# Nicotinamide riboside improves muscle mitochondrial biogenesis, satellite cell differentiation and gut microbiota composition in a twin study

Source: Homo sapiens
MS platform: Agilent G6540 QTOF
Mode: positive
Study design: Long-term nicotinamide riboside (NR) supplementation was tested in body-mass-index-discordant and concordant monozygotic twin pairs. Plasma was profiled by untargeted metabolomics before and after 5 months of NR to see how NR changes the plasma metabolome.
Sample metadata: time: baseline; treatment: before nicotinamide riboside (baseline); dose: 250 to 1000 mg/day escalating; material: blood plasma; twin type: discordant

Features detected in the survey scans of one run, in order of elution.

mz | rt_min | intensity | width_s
340.352 | 7.10 | 3.9e2 | 12
122.054 | 7.11 | 7.9e2 | 30
226.159 | 7.11 | 7.5e2 | 40
112.039 | 7.12 | 4.2e2 | 6
679.510 | 7.12 | 4.0e2 | 7
114.064 | 7.12 | 3.9e2 | 7
384.348 | 7.13 | 1.0e3 | 10
184.985 | 7.13 | 9.8e2 | 9
675.678 | 7.13 | 4.7e2 | 9
116.071 | 7.14 | 1.1e3 | 3
325.202 | 7.14 | 4.2e2 | 10
239.151 | 7.14 | 3.9e2 | 4
197.102 | 7.15 | 2.2e3 | 2
349.230 | 7.15 | 1.2e3 | 2
130.098 | 7.15 | 8.4e2 | 3
520.121 | 7.15 | 4.7e2 | 2
521.128 | 7.16 | 6.7e2 | 2
229.198 | 7.16 | 6.6e2 | 7
158.091 | 7.16 | 5.6e2 | 3
145.076 | 7.16 | 5.6e2 | 34
186.980 | 7.16 | 4.3e2 | 11
333.300 | 7.16 | 3.9e2 | 7
663.454 | 7.18 | 1.5e3 | 68
395.356 | 7.18 | 6.6e2 | 12
242.112 | 7.19 | 6.0e2 | 2
384.402 | 7.19 | 5.4e2 | 13
143.117 | 7.19 | 4.9e2 | 10
336.318 | 7.20 | 5.1e2 | 10
312.324 | 7.20 | 4.2e2 | 4
279.160 | 7.21 | 5.0e2 | 3
384.346 | 7.22 | 9.2e2 | 21
336.323 | 7.22 | 5.6e2 | 12
312.327 | 7.22 | 4.7e2 | 4
205.082 | 7.23 | 6.0e2 | 3
395.168 | 7.23 | 4.6e2 | 5
584.475 | 7.24 | 4.8e2 | 5
171.149 | 7.24 | 4.7e2 | 15
600.467 | 7.24 | 4.7e2 | 21
571.459 | 7.24 | 3.8e2 | 32
322.285 | 7.25 | 6.5e2 | 15
184.984 | 7.25 | 4.8e2 | 2
377.325 | 7.26 | 6.7e2 | 9
139.049 | 7.26 | 5.2e2 | 10
142.097 | 7.27 | 6.5e2 | 16
708.508 | 7.27 | 5.0e2 | 12
195.185 | 7.28 | 6.3e2 | 6
372.346 | 7.28 | 4.1e2 | 16
129.102 | 7.29 | 1.0e3 | 5
493.122 | 7.29 | 1.0e3 | 3
453.396 | 7.29 | 5.3e2 | 7
169.093 | 7.29 | 4.7e2 | 3
84.081 | 7.30 | 1.1e3 | 3
347.137 | 7.30 | 6.8e2 | 2
176.123 | 7.30 | 5.3e2 | 4
628.499 | 7.30 | 5.3e2 | 5
114.065 | 7.30 | 4.9e2 | 7
125.070 | 7.30 | 4.2e2 | 5
255.156 | 7.32 | 4.1e2 | 5
227.177 | 7.33 | 5.5e2 | 3
272.232 | 7.33 | 4.3e2 | 7
156.113 | 7.33 | 4.2e2 | 10
225.132 | 7.34 | 6.2e2 | 8
243.134 | 7.34 | 3.8e2 | 5
145.985 | 7.35 | 7.3e2 | 7
336.322 | 7.35 | 6.9e2 | 10
150.113 | 7.35 | 3.8e2 | 7
237.233 | 7.37 | 7.4e2 | 7
316.320 | 7.37 | 4.3e2 | 14
165.112 | 7.38 | 3.8e2 | 11
367.990 | 7.40 | 4.1e2 | 5
139.051 | 7.41 | 4.5e2 | 12
143.117 | 7.42 | 6.1e2 | 5
413.266 | 7.42 | 5.5e2 | 19
181.134 | 7.42 | 4.0e2 | 16
111.056 | 7.42 | 4.0e2 | 12
384.349 | 7.43 | 7.3e2 | 13
708.506 | 7.43 | 5.2e2 | 6
395.171 | 7.43 | 4.4e2 | 7
225.133 | 7.44 | 5.6e2 | 12
90.935 | 7.44 | 5.3e2 | 9
125.986 | 7.45 | 7.7e2 | 12
193.929 | 7.45 | 4.5e2 | 4
276.120 | 7.46 | 2.3e3 | 3
167.013 | 7.46 | 8.1e2 | 10
658.508 | 7.46 | 4.5e2 | 35
311.314 | 7.46 | 4.4e2 | 24
182.985 | 7.47 | 1.2e3 | 9
141.959 | 7.47 | 6.8e2 | 14
225.129 | 7.47 | 6.0e2 | 10
229.200 | 7.47 | 5.2e2 | 8
615.487 | 7.47 | 4.1e2 | 7
157.169 | 7.48 | 5.3e2 | 9
137.070 | 7.50 | 5.0e2 | 12
181.987 | 7.50 | 4.9e2 | 7
147.077 | 7.50 | 4.0e2 | 4
172.957 | 7.51 | 5.4e2 | 7
133.076 | 7.51 | 4.0e2 | 6
540.445 | 7.52 | 7.0e2 | 16
496.421 | 7.54 | 9.2e2 | 4
157.133 | 7.54 | 5.9e2 | 14
